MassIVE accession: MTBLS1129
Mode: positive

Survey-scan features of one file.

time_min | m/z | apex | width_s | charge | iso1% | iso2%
6.32 | 276.650 | 9.6e4 | 6 | 2 | 30 | -
6.33 | 580.292 | 2.4e5 | 6 | - | - | -
6.33 | 620.436 | 1.8e5 | 6 | 1 | 25 | 5
6.33 | 496.347 | 9.4e6 | 5 | - | - | -
6.33 | 775.987 | 5.0e4 | 3 | 2 | 78 | -
6.34 | 581.364 | 6.9e4 | 4 | 1 | 27 | 5
6.34 | 576.409 | 2.8e5 | 4 | 1 | 24 | 4
6.34 | 528.324 | 1.1e5 | 2 | 2 | 44 | -
6.35 | 522.355 | 1.7e6 | 3 | 1 | 17 | 2
6.35 | 522.589 | 6.1e4 | 3 | - | - | -
6.35 | 309.622 | 4.8e4 | 7 | 2 | 33 | -
6.35 | 400.341 | 5.8e5 | 3 | 1 | 20 | 3
6.35 | 532.387 | 3.2e5 | 3 | 1 | 22 | -
6.35 | 280.657 | 1.4e5 | 3 | - | - | -
6.35 | 537.337 | 9.4e4 | 4 | 1 | 22 | -
6.36 | 532.382 | 3.1e5 | 4 | 1 | 22 | -
6.36 | 488.357 | 2.4e5 | 4 | 1 | 22 | 3
6.36 | 399.249 | 6.5e4 | 3 | - | - | -
6.37 | 493.313 | 1.6e5 | 4 | - | - | -
6.37 | 449.287 | 1.7e5 | 4 | 1 | 28 | 4
6.37 | 444.333 | 1.1e5 | 4 | 1 | 23 | 3
6.37 | 421.232 | 6.9e4 | 3 | 1 | 17 | -
6.38 | 405.261 | 1.6e5 | 4 | 1 | 19 | 3
6.38 | 361.235 | 8.1e4 | 3 | 1 | 23 | 4
6.39 | 125.985 | 9.5e4 | 4 | 1 | 3 | -
6.43 | 259.631 | 2.9e5 | 3 | 2 | 22 | -
6.43 | 475.214 | 2.4e5 | 3 | - | - | -
6.43 | 518.257 | 1.7e5 | 2 | 1 | 17 | -
6.44 | 502.292 | 4.6e5 | 3 | 1 | 17 | -
6.44 | 462.298 | 3.6e5 | 3 | 1 | 18 | 2
6.44 | 480.531 | 2.5e5 | 3 | 1 | 19 | -
6.44 | 480.706 | 9.1e4 | 3 | - | - | -
6.44 | 480.817 | 6.7e4 | 3 | 1 | 51 | -
6.44 | 480.310 | 4.7e6 | 4 | 1 | 25 | 2
6.44 | 339.287 | 3.1e5 | 4 | 1 | 18 | 2
6.44 | 426.359 | 2.3e5 | 3 | 1 | 21 | -
6.44 | 546.343 | 4.7e4 | 9 | 1 | 11 | -
6.45 | 520.307 | 2.6e5 | 3 | 2 | 50 | -
6.46 | 478.279 | 9.7e4 | 5 | 2 | 45 | -
6.46 | 440.309 | 3.0e5 | 4 | 1 | 15 | 3
6.46 | 560.312 | 9.4e4 | 8 | - | - | -
6.46 | 955.547 | 6.1e4 | 3 | 1 | 46 | 18
6.47 | 522.589 | 1.2e6 | 3 | 1 | 19 | -
6.47 | 280.657 | 1.0e6 | 5 | 2 | 22 | -
6.47 | 522.883 | 4.0e5 | 3 | - | - | -
6.47 | 541.329 | 3.4e5 | 3 | 2 | 49 | -
6.47 | 523.885 | 2.5e5 | 3 | - | - | -
6.47 | 504.344 | 2.0e5 | 4 | 1 | 21 | -
6.47 | 523.777 | 1.9e5 | 3 | - | - | -
6.47 | 524.026 | 1.4e5 | 3 | - | - | -
6.47 | 625.451 | 1.2e5 | 3 | 1 | 29 | 6
6.47 | 272.666 | 8.2e4 | 4 | 2 | 40 | -
6.47 | 524.162 | 7.7e4 | 3 | - | - | -
6.47 | 522.362 | 8.4e6 | 6 | - | - | -
6.47 | 523.361 | 5.3e6 | 4 | 1 | 17 | 2
6.47 | 544.337 | 2.0e6 | 9 | 1 | 19 | -
6.47 | 522.767 | 4.5e5 | 3 | - | - | -
6.47 | 266.284 | 1.1e5 | 3 | 1 | 17 | -
6.47 | 606.307 | 9.3e4 | 9 | 1 | 24 | 5
6.47 | 997.589 | 8.6e4 | 2 | 1 | 52 | 19
6.47 | 485.262 | 6.0e4 | 10 | 1 | 23 | -
6.47 | 491.310 | 5.0e4 | 3 | 2 | 59 | -
6.48 | 438.301 | 6.2e6 | 4 | 1 | 28 | -
6.48 | 482.360 | 5.1e5 | 4 | 1 | 19 | 3
6.48 | 499.302 | 4.3e5 | 3 | 2 | 46 | -
6.48 | 438.511 | 4.3e5 | 4 | 1 | 19 | -
6.48 | 460.281 | 4.1e5 | 4 | 1 | 15 | -
6.48 | 438.678 | 1.6e5 | 3 | 1 | 40 | -
6.48 | 438.782 | 1.2e5 | 3 | - | - | -
6.48 | 457.272 | 9.3e4 | 3 | 2 | 50 | -
6.48 | 439.795 | 4.6e4 | 3 | - | - | -
6.48 | 433.201 | 1.6e5 | 4 | 1 | 16 | -
6.49 | 238.627 | 2.3e5 | 4 | 2 | 20 | -
6.49 | 476.244 | 1.1e5 | 4 | 1 | 17 | -
6.50 | 544.576 | 5.9e4 | 10 | - | - | -
6.51 | 214.917 | 1.0e6 | 1 | - | - | -
6.51 | 84.958 | 9.4e5 | 1 | - | - | -
6.51 | 279.092 | 5.5e4 | 2 | - | - | -
6.52 | 572.368 | 6.5e4 | 3 | 1 | 26 | 5
6.53 | 481.315 | 2.5e5 | 3 | - | - | -
6.53 | 480.534 | 5.8e4 | 3 | - | - | -
6.53 | 518.258 | 4.9e4 | 3 | - | - | -
6.55 | 383.203 | 1.8e5 | 3 | 1 | 15 | 2
6.57 | 510.354 | 1.7e5 | 6 | 1 | 20 | -
6.59 | 524.297 | 1.0e5 | 6 | - | - | -
6.62 | 464.315 | 3.5e6 | 5 | 1 | 27 | 6
6.62 | 486.295 | 2.9e5 | 4 | - | - | -
6.62 | 464.531 | 2.1e5 | 4 | 1 | 16 | -
6.62 | 459.219 | 2.0e5 | 4 | 1 | 16 | 6
6.62 | 251.636 | 1.7e5 | 3 | 2 | 22 | -
6.62 | 502.264 | 1.2e5 | 3 | 1 | 19 | -
6.62 | 464.704 | 7.7e4 | 4 | - | - | -
6.62 | 483.288 | 6.1e4 | 3 | 2 | 51 | -
6.62 | 464.814 | 5.7e4 | 3 | 1 | 44 | -
6.63 | 508.378 | 3.7e5 | 3 | 1 | 19 | -
6.63 | 530.359 | 1.1e5 | 3 | 1 | 20 | -
6.64 | 548.373 | 2.9e5 | 3 | 1 | 23 | 3
6.64 | 570.353 | 1.6e5 | 3 | 1 | 23 | 4
6.64 | 368.352 | 5.3e4 | 3 | 1 | 30 | 5
6.65 | 468.310 | 1.9e5 | 3 | 1 | 14 | -
6.67 | 510.357 | 8.0e5 | 3 | 1 | 19 | 2
6.67 | 274.656 | 7.3e4 | 3 | 2 | 25 | -
6.68 | 532.340 | 2.4e5 | 4 | 1 | 20 | 3
6.70 | 327.252 | 2.3e5 | 3 | 1 | 13 | 2
6.70 | 283.223 | 1.1e5 | 3 | 1 | 13 | 2
6.72 | 486.297 | 2.8e5 | 5 | 1 | 19 | -
6.72 | 251.636 | 1.6e5 | 3 | 1 | 10 | -
6.72 | 465.317 | 9.0e5 | 5 | - | - | -
6.72 | 464.705 | 7.3e4 | 5 | 1 | 34 | -
6.72 | 483.288 | 5.6e4 | 4 | 2 | 50 | -
6.72 | 464.814 | 5.4e4 | 4 | - | - | -
6.73 | 452.313 | 4.6e5 | 4 | 1 | 16 | 3
6.73 | 782.565 | 6.2e4 | 6 | - | - | -
6.79 | 125.985 | 9.6e4 | 29 | 1 | 4 | -
6.79 | 490.331 | 8.8e4 | 3 | 1 | 21 | 4
6.84 | 428.373 | 4.1e5 | 3 | 1 | 20 | 3
6.85 | 452.313 | 7.4e5 | 3 | 1 | 16 | 3
6.88 | 482.326 | 3.1e5 | 3 | 1 | 18 | 3
6.88 | 341.306 | 2.1e5 | 3 | 1 | 20 | -
6.88 | 483.324 | 5.6e4 | 3 | 1 | 14 | -
6.88 | 504.306 | 4.8e4 | 3 | 1 | 21 | -
6.88 | 454.391 | 1.0e5 | 3 | 1 | 24 | 4
6.90 | 546.353 | 2.0e5 | 3 | 1 | 22 | 3
6.90 | 524.372 | 7.0e5 | 3 | 1 | 20 | 3
6.90 | 281.662 | 6.8e4 | 3 | 2 | 27 | -
6.91 | 104.106 | 5.2e4 | 4 | 1 | 5 | -
7.00 | 425.215 | 1.6e5 | 3 | 1 | 16 | -
7.00 | 782.565 | 1.2e5 | 2 | 1 | 39 | 17
7.00 | 725.554 | 5.7e4 | 2 | 1 | 38 | 18
7.01 | 214.917 | 9.7e5 | 2 | - | - | -
7.01 | 84.958 | 8.5e5 | 1 | - | - | -
7.01 | 279.093 | 5.6e4 | 1 | - | - | -
7.02 | 520.274 | 1.3e5 | 4 | 1 | 18 | -
7.02 | 482.326 | 4.3e6 | 5 | 1 | 40 | 4
7.02 | 504.307 | 8.9e5 | 4 | 1 | 17 | -
7.02 | 464.315 | 6.1e5 | 4 | 1 | 18 | -
7.02 | 341.307 | 4.5e5 | 4 | 1 | 17 | 2
7.02 | 482.546 | 3.1e5 | 4 | 1 | 20 | -
7.02 | 260.641 | 2.7e5 | 4 | 2 | 20 | -
7.02 | 501.298 | 1.3e5 | 3 | 2 | 48 | -
7.02 | 482.723 | 1.2e5 | 4 | 1 | 27 | -
7.02 | 477.229 | 9.1e4 | 4 | 1 | 19 | -
7.02 | 482.834 | 8.5e4 | 4 | - | - | -
7.02 | 483.837 | 5.0e4 | 3 | - | - | -
7.02 | 461.265 | 5.0e4 | 4 | 1 | 20 | 6
7.02 | 963.638 | 4.7e4 | 3 | 1 | 46 | 14
7.02 | 310.309 | 4.5e4 | 4 | 1 | 19 | -
7.04 | 524.376 | 5.5e6 | 6 | - | - | -
7.04 | 522.322 | 2.2e5 | 3 | 2 | 45 | -
7.05 | 525.376 | 3.2e6 | 4 | 1 | 16 | 2
7.05 | 524.783 | 2.5e5 | 3 | - | - | -
7.05 | 525.901 | 1.4e5 | 3 | - | - | -
7.05 | 525.793 | 1.1e5 | 3 | - | - | -
7.05 | 526.042 | 8.3e4 | 3 | - | - | -
7.05 | 524.607 | 7.4e5 | 3 | 1 | 18 | -
7.05 | 524.902 | 2.0e5 | 3 | - | - | -
7.05 | 506.359 | 9.3e4 | 4 | 1 | 24 | 4
7.05 | 627.468 | 5.1e4 | 3 | 1 | 26 | 6
7.06 | 281.666 | 5.2e5 | 3 | - | - | -
7.06 | 543.346 | 1.5e5 | 3 | 2 | 54 | -
7.06 | 562.328 | 1.5e5 | 4 | 1 | 23 | -
7.06 | 546.353 | 2.8e6 | 5 | 1 | 24 | 3
7.06 | 282.164 | 1.2e5 | 4 | - | - | -
7.06 | 546.592 | 1.1e5 | 5 | 1 | 8 | -
7.06 | 487.282 | 1.1e5 | 4 | 1 | 19 | -
7.06 | 608.324 | 7.8e4 | 4 | 1 | 24 | 5
7.09 | 104.108 | 1.2e5 | 8 | 1 | 5 | -
7.13 | 508.341 | 2.8e5 | 3 | 1 | 19 | 3
7.14 | 572.368 | 1.5e5 | 6 | 1 | 22 | -
7.15 | 550.388 | 6.5e5 | 3 | 1 | 21 | 3
7.16 | 125.985 | 5.6e4 | 8 | - | - | -
7.19 | 341.178 | 4.6e4 | 3 | 1 | 19 | -
7.20 | 303.231 | 3.5e5 | 3 | 1 | 17 | 2
7.22 | 252.643 | 2.1e5 | 5 | 2 | 21 | -
7.22 | 485.305 | 1.7e5 | 4 | 2 | 48 | -
7.22 | 504.280 | 1.2e5 | 5 | 1 | 18 | -
7.22 | 461.234 | 9.2e4 | 4 | 1 | 19 | -
7.22 | 466.335 | 6.1e6 | 5 | - | - | -
7.22 | 467.335 | 3.2e6 | 4 | 1 | 35 | 6
7.22 | 488.312 | 1.5e6 | 4 | 1 | 17 | 7
7.22 | 466.549 | 8.2e5 | 4 | 1 | 16 | -
7.22 | 466.718 | 3.3e5 | 3 | - | - | -
7.22 | 466.827 | 2.4e5 | 3 | - | - | -
7.22 | 467.827 | 1.4e5 | 3 | - | - | -
7.22 | 445.269 | 8.0e4 | 4 | 1 | 19 | -
7.22 | 931.647 | 6.6e4 | 3 | 1 | 43 | 19
7.22 | 312.327 | 5.9e4 | 4 | 1 | 19 | 3
7.22 | 448.318 | 5.9e4 | 4 | - | - | -
7.22 | 488.534 | 5.3e4 | 4 | 1 | 3 | -
7.22 | 969.593 | 5.3e4 | 3 | 1 | 47 | 23
7.22 | 467.969 | 4.8e4 | 1 | - | - | -
7.23 | 294.315 | 2.2e5 | 2 | 1 | 18 | 2
7.23 | 456.405 | 1.1e5 | 3 | 1 | 24 | -
7.24 | 508.373 | 3.5e5 | 3 | 1 | 19 | -
7.25 | 510.391 | 4.2e5 | 3 | 1 | 19 | 2
7.25 | 530.357 | 5.6e4 | 4 | 1 | 23 | -
7.25 | 482.421 | 5.6e4 | 3 | 1 | 24 | -
7.26 | 532.377 | 1.5e5 | 4 | 1 | 22 | -
7.27 | 526.314 | 3.7e5 | 9 | - | - | -
7.27 | 548.294 | 8.3e4 | 11 | - | - | -
7.28 | 279.233 | 1.3e5 | 3 | 1 | 16 | -
7.29 | 527.319 | 7.0e4 | 10 | 1 | 15 | 2
7.30 | 508.304 | 4.6e4 | 7 | - | - | -
7.31 | 492.345 | 5.8e5 | 4 | 1 | 19 | 5
7.31 | 514.328 | 5.5e4 | 3 | 1 | 22 | 8
7.40 | 735.416 | 1.1e5 | 2 | 1 | 36 | 9
7.42 | 492.345 | 7.1e5 | 4 | 1 | 19 | 7
7.42 | 514.328 | 8.3e4 | 4 | 1 | 21 | -
7.46 | 367.194 | 1.6e5 | 3 | 1 | 19 | -
7.46 | 373.211 | 1.3e5 | 3 | 1 | 18 | 2
7.46 | 385.167 | 8.0e4 | 3 | 1 | 21 | 35
7.46 | 329.250 | 1.7e6 | 3 | 1 | 18 | 1
7.46 | 311.236 | 1.0e5 | 3 | 1 | 19 | -
7.47 | 480.342 | 5.0e4 | 4 | 1 | 21 | 8
7.51 | 84.958 | 8.4e5 | 1 | - | - | -
7.51 | 279.093 | 5.9e4 | 3 | 1 | 21 | -
7.53 | 237.219 | 8.7e4 | 3 | - | - | -
7.55 | 742.501 | 5.4e5 | 2 | 1 | 36 | 7
7.56 | 714.469 | 1.3e6 | 3 | 1 | 30 | 6
7.56 | 473.193 | 8.0e5 | 3 | 1 | 19 | 3
7.56 | 307.128 | 2.6e5 | 3 | 1 | 12 | 2
7.56 | 735.397 | 1.0e6 | 4 | 1 | 35 | 12
7.56 | 719.908 | 2.2e5 | 3 | 1 | 24 | -
7.56 | 721.218 | 6.6e4 | 2 | - | - | -
7.56 | 455.181 | 5.1e4 | 3 | 1 | 23 | -
7.57 | 719.696 | 5.1e5 | 3 | 1 | 23 | 4
7.57 | 719.801 | 2.1e5 | 3 | - | - | -
7.57 | 720.042 | 1.6e5 | 3 | 1 | 51 | -
7.57 | 741.403 | 1.6e5 | 3 | - | - | -
7.57 | 719.427 | 7.7e6 | 4 | 1 | 60 | 14
7.58 | 361.168 | 1.6e5 | 4 | 1 | 20 | 34
7.58 | 343.196 | 1.5e5 | 4 | 1 | 18 | 3
7.58 | 305.248 | 4.7e6 | 4 | 1 | 20 | 1
7.58 | 717.407 | 6.4e5 | 3 | 1 | 37 | -
7.58 | 287.239 | 5.2e5 | 2 | 1 | 17 | 2
7.58 | 269.227 | 2.0e5 | 3 | - | - | -
7.58 | 305.563 | 1.0e5 | 3 | 1 | 30 | -
7.58 | 221.154 | 8.5e4 | 3 | 1 | 14 | -
7.58 | 235.169 | 5.2e4 | 3 | - | - | -
7.58 | 788.609 | 4.8e4 | 36 | - | - | -
7.59 | 759.571 | 5.2e4 | 42 | - | - | -
7.59 | 760.580 | 7.6e5 | 39 | - | - | -
7.59 | 703.572 | 2.8e5 | 10 | 1 | 35 | 17
7.59 | 349.211 | 1.5e5 | 4 | 1 | 17 | 2
7.60 | 480.343 | 1.3e5 | 3 | 1 | 21 | 5
7.60 | 368.423 | 8.1e4 | 3 | - | - | -
7.60 | 787.602 | 7.9e4 | 37 | - | - | -
7.60 | 762.586 | 4.6e4 | 36 | - | - | -
7.65 | 331.265 | 6.3e5 | 2 | 1 | 18 | 2
7.67 | 375.225 | 6.6e4 | 3 | 1 | 20 | -
7.68 | 263.237 | 1.2e6 | 3 | 1 | 14 | 1
7.68 | 808.581 | 7.8e5 | 4 | 1 | 36 | 30
7.68 | 780.551 | 6.1e5 | 4 | 1 | 35 | -
7.68 | 804.549 | 4.1e5 | 4 | 1 | 38 | -
7.68 | 245.227 | 3.0e5 | 3 | 1 | 16 | -
7.68 | 761.585 | 2.7e5 | 39 | - | - | -
7.68 | 806.564 | 2.5e5 | 4 | 1 | 32 | -
7.68 | 786.599 | 2.4e5 | 37 | - | - | -
7.68 | 758.567 | 1.7e5 | 38 | - | - | -
7.68 | 768.579 | 7.9e4 | 4 | 1 | 32 | 12
7.68 | 832.577 | 7.0e4 | 4 | 1 | 36 | -
7.68 | 281.247 | 5.7e4 | 4 | - | - | -
7.69 | 782.565 | 2.7e6 | 4 | 1 | 35 | 10
7.69 | 725.556 | 7.1e5 | 4 | 1 | 37 | 18
7.69 | 337.166 | 1.8e5 | 5 | 1 | 19 | 34
7.69 | 782.851 | 9.1e4 | 4 | 1 | 11 | 2
7.69 | 778.534 | 7.6e4 | 4 | 1 | 38 | -
7.69 | 828.545 | 5.0e4 | 4 | 1 | 38 | -
7.69 | 325.212 | 4.8e4 | 4 | 1 | 16 | 5
7.69 | 850.550 | 5.6e4 | 4 | 1 | 39 | 11
7.73 | 313.274 | 1.1e5 | 3 | 1 | 17 | 2
7.78 | 510.354 | 6.6e4 | 3 | 1 | 21 | -
7.79 | 282.222 | 1.6e5 | 3 | 1 | 17 | -
7.80 | 552.401 | 6.0e4 | 4 | 1 | 24 | -
7.82 | 357.299 | 8.2e4 | 3 | 1 | 19 | -
7.82 | 339.288 | 1.4e5 | 3 | 1 | 18 | -
7.82 | 536.370 | 6.6e4 | 3 | - | - | -
7.82 | 265.253 | 6.1e4 | 3 | 1 | 17 | -
7.82 | 379.282 | 5.5e4 | 4 | 1 | 21 | -
7.84 | 307.264 | 1.7e5 | 3 | 1 | 16 | 2
7.86 | 198.185 | 7.9e4 | 105 | - | - | -
7.93 | 139.989 | 1.1e5 | 24 | - | - | -
7.97 | 494.358 | 1.3e6 | 4 | 1 | 19 | -
7.97 | 538.324 | 6.2e4 | 4 | 1 | 21 | -
7.97 | 494.586 | 6.0e4 | 3 | 1 | 10 | -
7.98 | 516.344 | 4.0e5 | 4 | 1 | 19 | -
8.01 | 520.376 | 2.9e5 | 4 | 1 | 21 | 4
8.01 | 542.357 | 1.0e5 | 4 | 1 | 21 | -
8.01 | 333.276 | 6.6e4 | 3 | 1 | 22 | -
8.02 | 496.372 | 6.2e4 | 6 | 1 | 21 | -
8.02 | 406.328 | 1.5e5 | 6 | 1 | 18 | -
8.02 | 338.341 | 9.1e4 | 5 | 1 | 19 | -
8.13 | 449.285 | 5.3e4 | 59 | 1 | 22 | -
8.14 | 808.582 | 1.1e6 | 3 | 1 | 37 | 25
8.14 | 780.551 | 9.0e5 | 3 | 1 | 33 | -
8.14 | 725.554 | 8.6e5 | 3 | 1 | 34 | 21
8.14 | 806.564 | 3.7e5 | 3 | 1 | 27 | -
8.14 | 830.562 | 2.1e5 | 3 | 1 | 38 | -
8.14 | 778.534 | 2.1e5 | 3 | 1 | 35 | -
8.14 | 697.523 | 8.2e4 | 3 | 1 | 34 | 7
8.14 | 828.547 | 7.1e4 | 3 | 1 | 37 | -
8.14 | 850.551 | 6.6e4 | 4 | 1 | 37 | 12
8.14 | 766.568 | 6.3e4 | 3 | 1 | 35 | -
8.14 | 754.535 | 5.4e4 | 3 | 1 | 34 | -
8.14 | 265.253 | 4.9e4 | 4 | 1 | 18 | -
8.14 | 537.337 | 4.9e4 | 14 | 1 | 27 | -
8.14 | 385.235 | 4.8e4 | 3 | 1 | 21 | -
8.14 | 782.565 | 3.7e6 | 4 | 1 | 36 | 9
8.14 | 804.549 | 8.5e5 | 3 | 1 | 38 | -
8.14 | 782.850 | 1.3e5 | 3 | 1 | 13 | 2
8.14 | 832.578 | 1.2e5 | 3 | 1 | 28 | 27
8.14 | 756.550 | 9.7e4 | 4 | 1 | 30 | -
8.14 | 768.576 | 9.3e4 | 4 | 1 | 31 | 11
8.14 | 473.265 | 7.7e4 | 5 | 1 | 21 | 3
8.15 | 495.246 | 1.1e5 | 3 | 1 | 18 | 3
8.16 | 493.313 | 5.5e4 | 49 | 1 | 21 | -
8.20 | 196.170 | 2.3e5 | 109 | - | - | -
8.22 | 473.290 | 9.3e4 | 1 | - | - | -
8.22 | 451.317 | 5.9e4 | 3 | 1 | 21 | 3
8.59 | 413.266 | 6.1e5 | 3 | 1 | 18 | 2
8.59 | 391.283 | 6.6e4 | 3 | 1 | 23 | 8
8.75 | 338.342 | 2.4e5 | 3 | 1 | 17 | 2
9.00 | 279.093 | 6.0e4 | 2 | 1 | 13 | -
9.50 | 279.094 | 5.7e4 | 1 | - | - | -
9.50 | 304.300 | 4.7e4 | 2 | - | - | -
9.54 | 553.392 | 1.2e5 | 4 | 1 | 26 | 7
9.54 | 531.407 | 6.6e4 | 3 | 1 | 32 | 10
10.00 | 279.093 | 5.9e4 | 2 | 1 | 13 | -
10.50 | 279.093 | 5.3e4 | 1 | 1 | 16 | -
10.52 | 124.088 | 5.1e5 | 6 | - | - | -
10.55 | 102.128 | 4.9e4 | 6 | 1 | 6 | -
10.58 | 144.984 | 2.2e6 | 2 | 1 | 3 | 45
10.58 | 103.956 | 1.4e6 | 2 | 1 | 1 | 42
10.58 | 449.285 | 8.6e4 | 3 | 1 | 22 | 3
10.58 | 405.261 | 6.6e4 | 3 | 1 | 20 | -
10.58 | 413.267 | 5.0e4 | 3 | 1 | 23 | -
10.58 | 493.314 | 9.9e4 | 3 | 1 | 22 | -
10.58 | 537.339 | 9.3e4 | 2 | 1 | 25 | 5
10.58 | 581.365 | 7.3e4 | 2 | 1 | 25 | -
10.58 | 625.391 | 4.9e4 | 2 | 1 | 30 | 7
10.59 | 247.167 | 9.8e4 | 1 | - | - | -
10.59 | 261.130 | 4.7e4 | 3 | - | - | -
10.59 | 850.552 | 5.3e5 | 1 | 1 | 34 | 8
10.59 | 848.539 | 2.5e5 | 1 | 1 | 36 | -
10.59 | 876.567 | 2.0e5 | 1 | 1 | 35 | -
10.59 | 798.541 | 1.8e5 | 2 | - | - | -
10.59 | 725.553 | 1.7e5 | 2 | 1 | 38 | -
10.59 | 874.552 | 8.5e4 | 1 | - | - | -
10.59 | 834.587 | 8.4e4 | 2 | - | - | -
10.59 | 349.183 | 6.5e4 | 2 | - | - | -
10.59 | 230.141 | 5.9e4 | 3 | - | - | -
10.59 | 780.834 | 5.2e4 | 1 | - | - | -
10.59 | 822.532 | 4.9e4 | 2 | 1 | 34 | -
10.60 | 782.565 | 3.9e6 | 2 | 1 | 32 | -
10.60 | 780.551 | 2.2e6 | 1 | 1 | 31 | -
10.60 | 808.582 | 1.4e6 | 2 | 1 | 37 | -
10.60 | 806.565 | 8.8e5 | 2 | 1 | 34 | -
10.60 | 810.596 | 7.0e5 | 2 | 1 | 30 | -
10.60 | 832.577 | 1.7e5 | 2 | 1 | 34 | -
10.60 | 782.851 | 1.2e5 | 1 | - | - | -
10.60 | 768.581 | 1.1e5 | 2 | - | - | -
10.60 | 766.570 | 9.1e4 | 2 | - | - | -
10.60 | 756.544 | 8.5e4 | 2 | - | - | -
10.60 | 754.542 | 6.8e4 | 2 | - | - | -
10.60 | 727.568 | 6.0e4 | 2 | - | - | -
10.60 | 760.582 | 5.8e6 | 2 | 1 | 36 | 7
10.60 | 758.570 | 3.1e6 | 2 | 1 | 37 | -
10.60 | 786.600 | 2.3e6 | 2 | 1 | 35 | 27
10.60 | 784.581 | 1.7e6 | 2 | 1 | 31 | -
10.60 | 214.918 | 3.9e5 | 2 | 1 | 4 | -
10.60 | 703.572 | 2.5e5 | 2 | 1 | 39 | -
10.60 | 760.863 | 2.1e5 | 2 | 1 | 10 | -
10.60 | 746.597 | 2.0e5 | 2 | 1 | 38 | 12
10.60 | 744.582 | 1.5e5 | 2 | - | - | -
10.60 | 804.556 | 1.3e5 | 2 | - | - | -
10.60 | 734.567 | 1.2e5 | 2 | 1 | 24 | -
10.60 | 705.588 | 1.1e5 | 2 | 1 | 35 | -
10.60 | 758.845 | 1.0e5 | 2 | - | - | -
10.60 | 732.555 | 9.3e4 | 2 | 1 | 35 | -
10.60 | 792.569 | 8.7e4 | 2 | 1 | 34 | -
10.60 | 752.556 | 7.9e4 | 2 | - | - | -
10.60 | 778.557 | 7.5e4 | 1 | 2 | 56 | -
10.60 | 844.532 | 6.5e4 | 2 | 1 | 37 | -
10.60 | 239.966 | 6.3e4 | 2 | - | - | -
10.60 | 745.595 | 6.0e4 | 2 | - | - | -
10.60 | 344.875 | 5.9e4 | 1 | - | - | -
10.60 | 750.539 | 5.2e4 | 2 | 1 | 50 | -
10.61 | 399.772 | 5.0e5 | 2 | 2 | 39 | -
10.61 | 478.329 | 3.2e5 | 2 | 1 | 23 | 3
10.61 | 398.764 | 2.8e5 | 2 | 2 | 42 | -
10.61 | 412.779 | 1.9e5 | 2 | 2 | 47 | -
10.61 | 504.344 | 1.4e5 | 2 | 1 | 27 | -
10.61 | 813.684 | 1.2e5 | 2 | - | - | -
10.61 | 772.612 | 1.2e5 | 3 | 1 | 39 | 75
10.61 | 732.549 | 9.4e4 | 2 | 1 | 35 | -
10.61 | 371.263 | 7.3e4 | 2 | 2 | 50 | -
10.61 | 319.193 | 7.3e4 | 2 | - | - | -
10.61 | 796.604 | 6.3e4 | 2 | - | - | -
10.61 | 391.778 | 6.3e4 | 2 | - | - | -
10.61 | 506.359 | 6.2e4 | 2 | - | - | -
